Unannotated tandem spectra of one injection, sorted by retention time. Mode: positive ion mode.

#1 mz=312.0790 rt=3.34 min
312.0823 (27), 269.8775 (7), 269.0778 (8), 268.0877 (8), 267.0819 (37), 255.0617 (8), 254.0569 (11), 253.0652 (29), 252.0570 (100), 240.0592 (12), 239.0459 (13), 238.0406 (13), 235.1026 (13), 225.0806 (7), 219.0757 (8), 207.0731 (12), 196.0852 (8), 149.0126 (7)

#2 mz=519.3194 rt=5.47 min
464.2305 (6), 354.8638 (5), 327.1030 (9), 304.9204 (6), 298.9343 (7), 274.1888 (6), 270.0797 (6), 261.1661 (13), 260.2076 (6), 260.1626 (100), 259.0221 (8), 227.0651 (5), 214.8647 (6), 188.1471 (5), 168.1357 (5), 160.0636 (7), 159.0641 (12), 84.0815 (6)

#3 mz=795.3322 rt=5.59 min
703.9720 (10), 601.1317 (11), 594.9673 (10), 575.7628 (9), 515.8502 (10), 512.2220 (9), 510.1993 (12), 418.9978 (9), 411.9110 (10), 411.1631 (9), 410.1981 (12), 410.1680 (48), 409.1597 (100), 409.0071 (10), 306.8710 (9), 287.9793 (10), 264.1374 (11), 120.0795 (16)

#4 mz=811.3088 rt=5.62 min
613.0340 (12), 566.9673 (13), 493.0450 (10), 427.1277 (11), 426.1985 (15), 426.1314 (46), 425.1329 (100), 416.9820 (10), 409.1697 (23), 389.2227 (13), 322.2065 (12), 283.9922 (14), 266.1087 (13), 259.1597 (11), 200.9699 (12), 184.0737 (19), 162.0668 (11), 151.0029 (14)

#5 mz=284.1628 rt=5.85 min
210.0900 (46), 196.0729 (61), 186.0915 (24), 184.0717 (37), 183.0637 (24), 177.0460 (16), 176.0704 (20), 175.0616 (35), 172.0752 (59), 159.0662 (85), 158.0583 (100), 146.0246 (24), 144.0430 (28), 133.0513 (16), 130.0640 (19), 116.0473 (17), 103.0642 (16), 91.0563 (17)

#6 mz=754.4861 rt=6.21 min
694.0178 (13), 662.9048 (12), 543.0649 (11), 440.7338 (13), 438.2008 (46), 437.1940 (100), 409.0113 (13), 385.7010 (13), 383.1753 (11), 344.1496 (11), 303.1172 (11), 292.9599 (12), 216.9153 (12), 184.0721 (23), 158.9614 (11), 157.0348 (11), 147.1124 (12), 140.0665 (11)

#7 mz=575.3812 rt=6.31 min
537.0722 (8), 485.2929 (9), 481.1023 (8), 457.6785 (7), 372.8898 (7), 344.9055 (7), 324.2147 (10), 314.6962 (12), 311.9304 (7), 303.9697 (8), 289.1996 (27), 288.2398 (8), 288.1954 (100), 202.1042 (8), 194.9035 (8), 176.0631 (10), 129.1047 (8), 123.1132 (7)

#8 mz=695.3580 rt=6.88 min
695.3574 (18), 621.4990 (6), 577.5192 (5), 527.2368 (13), 526.2292 (27), 525.2285 (100), 478.2273 (6), 414.3351 (6), 347.8842 (7), 339.2802 (7), 329.2563 (6), 323.1669 (6), 251.0489 (13), 211.1018 (5), 205.0627 (6), 202.0986 (5), 198.0859 (6), 184.0705 (6)

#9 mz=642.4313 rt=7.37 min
639.3968 (13), 544.2809 (9), 460.2856 (13), 459.2735 (22), 452.3362 (12), 366.2960 (12), 365.2807 (57), 364.2809 (100), 333.1204 (9), 302.1389 (16), 301.1380 (56), 285.1325 (9), 279.0093 (8), 265.2630 (8), 223.0896 (9), 160.1190 (10), 133.0868 (18), 89.0593 (13)

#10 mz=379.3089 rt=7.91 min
379.3114 (100), 377.3180 (10), 333.2474 (11), 307.2159 (16), 251.1767 (9), 245.1919 (10), 209.1080 (9), 202.0988 (8), 196.0990 (9), 195.1231 (14), 195.0928 (17), 183.1094 (10), 183.0894 (10), 182.0749 (17), 181.0974 (9), 153.1308 (10), 135.1139 (8), 98.0608 (11)

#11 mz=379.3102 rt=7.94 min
379.3073 (100), 365.0051 (10), 343.2170 (12), 325.2754 (10), 314.1642 (11), 261.9417 (14), 259.1916 (15), 243.0300 (15), 213.7879 (10), 209.1050 (10), 195.1369 (13), 195.0867 (11), 194.0997 (11), 183.0894 (23), 182.0780 (13), 133.0880 (15), 128.0656 (13), 87.0401 (15)

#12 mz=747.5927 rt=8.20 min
745.5525 (16), 606.5591 (29), 605.5531 (17), 603.5263 (14), 578.5354 (15), 577.5179 (19), 557.0665 (20), 373.1133 (14), 340.8279 (16), 282.9283 (17), 204.0850 (20), 185.0777 (19), 184.1710 (17), 184.0997 (13), 184.0722 (100), 139.0592 (16), 84.0433 (13), 83.0802 (15)

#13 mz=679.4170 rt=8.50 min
679.4165 (100), 607.3926 (19), 551.3393 (18), 550.1900 (10), 516.6273 (9), 472.2402 (10), 439.2701 (9), 439.1951 (16), 348.7267 (11), 324.1808 (10), 269.1234 (10), 254.1375 (12), 239.2455 (10), 203.1062 (10), 184.0737 (15), 172.0976 (10), 165.1129 (9), 124.9976 (11)

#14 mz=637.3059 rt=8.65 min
637.3068 (63), 622.2502 (10), 582.2484 (48), 581.2409 (100), 526.1766 (13), 525.1830 (18), 470.3343 (10), 470.1170 (13), 469.1201 (12), 393.0815 (51), 341.3059 (10), 337.0252 (28), 270.1264 (13), 259.1638 (10), 255.1598 (10), 189.1621 (17), 167.0991 (11), 87.0404 (12)

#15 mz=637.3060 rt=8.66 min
582.2416 (42), 581.2421 (100), 527.1877 (13), 526.1862 (23), 525.1817 (41), 487.2504 (10), 469.3346 (10), 469.1175 (14), 394.0927 (22), 393.0890 (31), 383.0443 (15), 338.0272 (10), 337.0230 (46), 295.1021 (10), 181.0216 (10), 147.1140 (16), 123.1160 (11), 117.0890 (11)

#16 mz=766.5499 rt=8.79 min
763.4895 (7), 762.5157 (7), 628.5333 (10), 627.5255 (19), 626.5227 (7), 625.5169 (19), 579.5075 (8), 578.5164 (16), 577.5167 (22), 577.4194 (7), 376.3224 (7), 341.3071 (13), 310.3122 (9), 195.0037 (10), 186.0737 (7), 185.0761 (10), 184.0722 (100), 104.1062 (8)

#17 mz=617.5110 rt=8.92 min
617.5091 (100), 614.5565 (11), 517.3282 (11), 437.3685 (12), 378.4003 (12), 369.3672 (11), 355.2126 (12), 301.2198 (12), 286.1440 (11), 258.2474 (13), 232.1167 (10), 223.9725 (10), 217.1205 (11), 177.1122 (11), 148.0399 (13), 137.1342 (13), 123.0252 (15), 110.0634 (11)

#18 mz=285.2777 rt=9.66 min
226.0874 (21), 213.0714 (10), 210.0747 (11), 202.0855 (16), 201.0760 (17), 190.0794 (22), 188.0706 (36), 187.0577 (19), 186.0529 (100), 177.1206 (10), 176.0679 (23), 175.0609 (57), 147.0666 (22), 146.0553 (21), 132.0493 (18), 130.0625 (10), 117.0731 (11), 81.0615 (10)

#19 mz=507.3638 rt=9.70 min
507.3639 (100), 505.3851 (28), 481.2463 (12), 463.3435 (14), 411.3794 (12), 409.3658 (13), 409.3175 (13), 315.2828 (13), 283.1679 (14), 223.1256 (16), 217.0972 (12), 183.1070 (12), 175.1021 (12), 174.1502 (14), 166.0955 (13), 133.0846 (30), 102.0723 (16), 80.0532 (14)

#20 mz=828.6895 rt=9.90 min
810.6815 (13), 689.6420 (6), 688.6234 (5), 648.6301 (15), 634.6528 (6), 632.6261 (6), 630.6800 (7), 630.6204 (11), 489.3139 (5), 305.9791 (10), 288.9742 (6), 284.0027 (6), 282.2711 (7), 264.2674 (21), 252.2652 (8), 185.0757 (10), 184.0727 (100), 111.1191 (5)

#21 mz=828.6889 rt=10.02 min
825.6424 (4), 825.4816 (5), 811.6890 (4), 810.6829 (7), 767.4056 (4), 648.6329 (7), 633.6255 (5), 631.6204 (5), 630.6142 (17), 306.9736 (7), 305.9780 (17), 288.9756 (4), 265.2715 (6), 264.2676 (16), 261.9837 (4), 253.2731 (4), 185.0720 (10), 184.0718 (100)

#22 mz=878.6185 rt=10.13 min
860.5939 (12), 725.5479 (15), 698.5590 (19), 604.5391 (15), 589.4914 (15), 538.5095 (13), 537.5067 (42), 536.5621 (17), 536.5018 (100), 520.4929 (20), 518.4912 (45), 506.4916 (14), 305.9813 (18), 282.2796 (29), 272.2602 (14), 265.2724 (22), 264.2649 (80), 252.2649 (20)

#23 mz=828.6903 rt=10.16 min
826.5063 (6), 825.6442 (8), 825.4703 (7), 810.6835 (9), 766.5621 (10), 648.6287 (8), 643.5711 (6), 633.6308 (8), 631.6179 (23), 630.6185 (21), 384.3862 (7), 307.9826 (7), 306.9783 (9), 305.9769 (20), 264.2674 (12), 185.0783 (6), 184.0717 (100), 128.1064 (9)

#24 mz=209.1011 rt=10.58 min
196.0602 (11), 170.0618 (12), 168.0667 (100), 167.0576 (10), 166.1005 (14), 153.0645 (11), 151.0655 (16), 150.0905 (5), 150.0658 (41), 135.0909 (14), 124.0860 (16), 108.0621 (12), 60.0513 (9)

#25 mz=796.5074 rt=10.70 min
796.5169 (15), 740.5518 (15), 739.5461 (50), 738.5498 (100), 611.4417 (13), 603.5270 (12), 560.5478 (12), 543.4877 (17), 494.3688 (12), 472.1147 (12), 447.3312 (13), 261.1664 (13), 239.1255 (12), 229.1446 (12), 203.1231 (23), 200.1140 (15), 170.1186 (13), 161.1140 (13)

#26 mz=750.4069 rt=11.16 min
747.8458 (11), 747.6808 (12), 747.4976 (11), 712.3773 (18), 711.3796 (49), 710.8404 (14), 710.4825 (12), 710.3807 (34), 709.3776 (100), 688.6138 (14), 650.0186 (15), 605.5547 (12), 409.1841 (11), 281.2785 (11), 272.2042 (11), 240.2366 (12), 203.1257 (12), 117.0873 (12)

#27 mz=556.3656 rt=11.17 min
554.5647 (68), 535.5490 (70), 521.5913 (72), 458.3853 (68), 425.4068 (71), 383.2842 (72), 355.1448 (100), 313.2664 (74), 236.1530 (99), 226.1165 (82), 219.1255 (86), 215.1096 (80), 207.0604 (70), 186.0099 (74), 133.0788 (82), 128.1106 (76), 117.0877 (70), 109.0956 (82)

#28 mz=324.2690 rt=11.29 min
324.2712 (100), 281.1553 (8), 242.1200 (9), 224.1033 (10), 212.0853 (11), 196.0712 (9), 191.1257 (11), 188.7858 (10), 155.0755 (9), 142.0688 (9), 128.0567 (15), 117.0663 (10), 116.0511 (9), 113.0216 (11), 101.0100 (11), 100.0075 (10), 99.0149 (13), 87.0420 (8)

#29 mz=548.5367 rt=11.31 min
546.2316 (48), 504.2340 (52), 464.4944 (42), 370.7307 (48), 296.3370 (42), 295.2702 (43), 293.1119 (46), 282.2762 (90), 265.2630 (89), 264.2630 (100), 243.1315 (72), 242.2829 (64), 218.9070 (59), 192.9486 (51), 179.1784 (42), 107.0472 (66), 85.0978 (58), 79.9159 (42)

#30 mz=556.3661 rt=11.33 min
514.3972 (54), 496.0996 (63), 487.2396 (68), 455.1433 (56), 450.3762 (56), 441.2971 (52), 327.1955 (57), 282.2827 (56), 264.2705 (100), 255.2445 (68), 253.2728 (61), 242.2806 (52), 198.0384 (54), 175.1464 (72), 171.1053 (57), 90.9728 (52), 87.0421 (66), 80.9449 (52)

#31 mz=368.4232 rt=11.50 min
368.4194 (100), 366.1299 (8), 334.2639 (12), 325.3264 (11), 324.3232 (17), 321.1401 (8), 290.7249 (6), 265.7421 (9), 250.2635 (12), 219.1489 (14), 213.1091 (17), 208.1487 (17), 184.8808 (10), 175.0622 (13), 164.0517 (9), 149.1300 (9), 137.0920 (9), 105.0657 (10)

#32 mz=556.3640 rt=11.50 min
554.5574 (100), 443.0107 (59), 357.0651 (56), 356.3180 (75), 322.3405 (57), 300.0624 (73), 283.2621 (76), 270.2714 (67), 264.2632 (59), 249.0667 (62), 228.0064 (57), 225.0354 (60), 117.0532 (68), 113.0584 (56), 90.9766 (73), 89.0565 (68), 87.0410 (79), 86.1041 (61)

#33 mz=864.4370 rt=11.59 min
864.4380 (100), 862.8503 (18), 862.6125 (28), 861.6011 (18), 725.5265 (18), 541.2632 (19), 430.2454 (24), 429.2484 (30), 428.2468 (32), 261.2289 (20), 261.1857 (22), 245.1105 (20), 120.0858 (18), 119.0786 (21), 118.1094 (22), 117.0875 (38), 111.0392 (21), 98.0015 (19)

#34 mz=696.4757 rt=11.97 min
694.6173 (22), 645.3818 (13), 624.3917 (38), 623.3906 (76), 578.5218 (13), 569.3297 (28), 568.3240 (40), 567.3237 (100), 512.2650 (14), 511.2635 (50), 456.1951 (12), 455.1945 (18), 419.2293 (22), 371.1490 (13), 157.1253 (12), 115.0746 (13), 88.0466 (12), 87.0421 (20)

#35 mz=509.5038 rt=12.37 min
384.1776 (15), 363.7887 (16), 299.3072 (32), 283.2788 (50), 282.3309 (17), 282.2806 (97), 271.2746 (49), 256.2694 (25), 255.2466 (35), 254.2455 (100), 243.2433 (22), 235.0189 (15), 226.2132 (26), 197.0642 (17), 123.1139 (16), 100.1053 (15), 98.0592 (16), 88.0710 (16)

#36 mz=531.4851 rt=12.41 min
531.4836 (100), 473.1366 (12), 449.9563 (14), 339.1316 (11), 323.3077 (11), 306.1795 (17), 295.1685 (11), 278.9870 (11), 265.2769 (13), 261.0683 (14), 243.1147 (10), 242.2723 (15), 233.1339 (12), 226.9518 (10), 204.0997 (12), 191.0630 (11), 145.8569 (10), 123.1160 (12)

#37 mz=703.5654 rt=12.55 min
699.6549 (12), 658.5880 (15), 634.4751 (10), 490.4273 (12), 437.3813 (16), 417.2500 (11), 335.2101 (10), 334.2140 (12), 309.2722 (13), 239.1168 (11), 229.1210 (12), 226.9493 (10), 218.9141 (10), 185.0732 (22), 184.0719 (100), 175.0962 (12), 107.9505 (13), 86.0988 (12)

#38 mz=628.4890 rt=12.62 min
576.5112 (8), 575.5044 (12), 564.7469 (7), 562.5046 (15), 561.5012 (65), 560.5013 (100), 488.5810 (9), 373.2756 (7), 355.2889 (10), 314.2711 (8), 313.3203 (8), 313.2756 (20), 308.9407 (7), 284.2982 (7), 247.2328 (8), 170.1608 (9), 163.1448 (8), 90.1068 (8)

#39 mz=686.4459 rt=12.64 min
619.5279 (27), 563.1879 (15), 561.5015 (84), 560.4993 (100), 521.2745 (12), 429.2994 (13), 418.2462 (14), 413.0181 (11), 367.3264 (13), 341.3237 (13), 320.2191 (13), 224.0679 (13), 211.1688 (12), 172.1161 (12), 135.1187 (13), 115.0704 (15), 94.0668 (14), 87.0424 (12)

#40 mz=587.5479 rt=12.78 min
587.5482 (100), 585.5316 (10), 556.5316 (12), 529.4438 (11), 461.3443 (10), 449.9846 (9), 426.4042 (12), 425.3621 (12), 387.2216 (9), 365.9215 (13), 355.8835 (10), 265.2729 (12), 264.2799 (9), 263.2596 (10), 221.1166 (14), 208.1434 (12), 137.0620 (13), 120.0970 (10)

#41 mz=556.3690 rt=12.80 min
553.3433 (66), 469.7433 (60), 327.1937 (67), 276.2738 (74), 275.1944 (61), 263.1729 (61), 255.3024 (56), 254.2394 (59), 242.9408 (62), 228.1273 (62), 218.9231 (69), 205.1032 (56), 196.8629 (68), 193.1900 (68), 175.0181 (67), 158.9592 (69), 144.9961 (100), 89.0568 (58)

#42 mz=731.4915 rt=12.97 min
688.4442 (34), 687.4413 (100), 686.4387 (81), 685.4351 (12), 591.5261 (6), 560.4956 (5), 543.2565 (5), 496.3317 (4), 374.0785 (5), 297.2740 (5), 218.9291 (4), 208.8899 (4), 203.1262 (4), 184.0712 (20), 167.1118 (4), 158.9609 (5), 157.1175 (5), 87.0404 (12)

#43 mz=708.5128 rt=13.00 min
708.5152 (5), 666.4817 (4), 666.4487 (5), 665.4590 (15), 664.5673 (4), 664.4600 (35), 663.4552 (97), 609.4800 (3), 609.4020 (12), 608.3950 (46), 607.3925 (100), 553.3377 (10), 552.3314 (39), 551.3295 (68), 496.2712 (21), 495.2648 (52), 439.2035 (14), 184.0713 (5)

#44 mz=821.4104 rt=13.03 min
687.4274 (25), 686.4391 (41), 685.4343 (100), 560.5320 (15), 560.4952 (18), 452.7899 (12), 311.2929 (18), 291.2075 (12), 233.1966 (12), 231.1610 (12), 216.9217 (13), 203.1294 (11), 184.0714 (15), 166.0931 (11), 158.0947 (11), 154.1340 (11), 133.0792 (13), 90.9731 (12)

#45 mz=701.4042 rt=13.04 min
698.9581 (13), 698.4451 (22), 685.4606 (11), 592.1424 (10), 567.3779 (10), 561.5051 (16), 560.4993 (15), 394.8781 (12), 384.9821 (11), 358.1586 (11), 297.1078 (15), 261.1664 (11), 234.1216 (13), 185.0770 (14), 184.0705 (100), 104.1040 (10), 87.0390 (12), 87.0232 (12)

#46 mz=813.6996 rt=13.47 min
686.6227 (10), 633.5916 (10), 620.6333 (10), 606.5500 (11), 576.9950 (10), 563.7067 (11), 524.9481 (12), 484.7891 (10), 474.8321 (9), 458.2200 (10), 304.1161 (14), 300.9143 (10), 293.8626 (12), 185.0828 (19), 184.0730 (100), 184.0146 (14), 156.0426 (12), 97.9546 (11)

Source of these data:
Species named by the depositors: Homo sapiens
Acquired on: maXis
Preparation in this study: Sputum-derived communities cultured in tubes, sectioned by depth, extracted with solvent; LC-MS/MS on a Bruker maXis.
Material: sputum culture section
Treatment: untreated
Dataset: 3D WinCF Tubes
Tags: cystic fibrosis
